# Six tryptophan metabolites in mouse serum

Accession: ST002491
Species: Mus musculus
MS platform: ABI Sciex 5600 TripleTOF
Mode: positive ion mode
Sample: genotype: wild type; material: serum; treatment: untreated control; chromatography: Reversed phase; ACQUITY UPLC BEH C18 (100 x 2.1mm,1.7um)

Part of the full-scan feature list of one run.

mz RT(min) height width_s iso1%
335.127 11.01 4.5e2 38 -
366.141 11.01 4.0e2 26 -
98.961 11.01 3.9e2 38 -
525.366 11.01 3.8e2 17 -
113.963 11.01 3.8e2 67 -
241.106 11.01 3.3e2 24 -
71.929 11.01 3.2e2 24 -
309.229 11.01 2.9e2 40 -
211.132 11.01 2.8e2 24 -
235.132 11.01 2.8e2 36 -
426.311 11.01 2.6e2 19 -
269.137 11.01 2.3e2 40 -
244.191 11.01 1.9e2 24 -
673.233 11.05 2.1e3 12 36
365.195 11.05 7.5e2 12 -
995.124 11.05 3.2e2 14 -
227.090 11.05 3.2e2 38 -
281.174 11.05 2.9e2 24 -
185.079 11.05 2.8e2 21 -
393.298 11.05 2.3e2 19 -
72.937 11.05 2.0e2 38 -
81.937 11.05 1.6e2 24 -
56.012 11.05 1.4e2 12 -
391.286 11.09 1.5e3 12 31
128.951 11.09 2.4e2 50 -
53.015 11.13 2.6e2 121 -
172.977 11.13 1.5e2 21 -
923.470 11.17 1.9e3 7 -
251.129 11.17 1.5e3 7 -
923.806 11.17 1.3e3 7 -
277.142 11.17 7.5e2 10 -
149.023 11.17 3.2e2 12 -
337.224 11.17 2.0e2 14 -
392.229 11.21 4.3e2 17 -
369.193 11.21 3.9e2 19 -
67.021 11.21 3.1e2 40 -
197.079 11.21 3.0e2 40 -
217.106 11.21 3.0e2 45 -
84.959 11.21 2.6e2 24 -
89.939 11.21 2.4e2 24 -
520.342 11.21 2.3e2 14 -
251.184 11.21 2.1e2 12 -
85.940 11.21 2.1e2 14 -
140.068 11.21 1.8e2 24 -
483.355 11.21 1.8e2 21 -
158.961 11.25 1.9e3 100 14
447.296 11.25 7.1e2 21 -
467.323 11.25 5.4e2 10 -
357.191 11.25 5.1e2 26 -
255.121 11.25 4.5e2 12 -
329.159 11.25 3.6e2 21 -
409.283 11.25 3.0e2 36 -
396.264 11.25 2.9e2 12 -
68.993 11.25 2.9e2 40 -
110.008 11.25 2.9e2 40 -
211.095 11.25 2.8e2 40 -
369.228 11.25 2.5e2 12 -
131.930 11.25 2.5e2 24 -
327.177 11.25 2.5e2 24 -
182.963 11.25 2.3e2 24 -
496.343 11.25 1.8e2 17 -
102.091 11.25 1.8e2 24 -
97.968 11.25 1.7e2 40 -
956.410 11.37 7.7e2 14 -
878.183 11.41 2.0e3 10 -
860.710 11.41 1.8e3 17 -
935.333 11.41 1.2e3 14 -
935.396 11.41 9.3e2 17 -
978.009 11.41 8.9e2 17 -
896.726 11.41 8.3e2 10 -
843.793 11.41 7.0e2 10 -
978.525 11.41 6.0e2 14 -
379.283 11.41 5.1e2 36 -
431.266 11.41 4.1e2 17 -
82.996 11.41 3.4e2 86 -
915.804 11.41 3.4e2 21 -
896.552 11.45 1.3e3 14 -
935.582 11.45 1.2e3 10 -
425.312 11.45 3.2e2 14 -
896.461 11.48 9.0e2 21 -
935.509 11.48 8.3e2 12 -
896.603 11.48 6.5e2 17 -
827.781 11.48 4.1e2 21 -
843.878 11.52 9.9e2 19 -
978.313 11.52 4.7e2 14 -
797.058 11.52 4.6e2 12 -
827.563 11.52 3.7e2 21 -
432.279 11.52 3.7e2 17 -
299.148 11.52 3.1e2 26 -
796.979 11.52 2.9e2 21 -
915.558 11.56 6.1e2 10 -
357.191 11.56 3.0e2 33 -
843.756 11.56 3.0e2 17 -
240.160 11.60 4.8e2 14 -
253.144 11.60 2.7e2 21 -
255.160 11.64 8.8e2 12 -
896.636 11.64 4.3e2 31 -
293.199 11.64 3.9e2 29 -
935.470 11.64 3.4e2 40 -
251.181 11.68 1.6e3 19 -
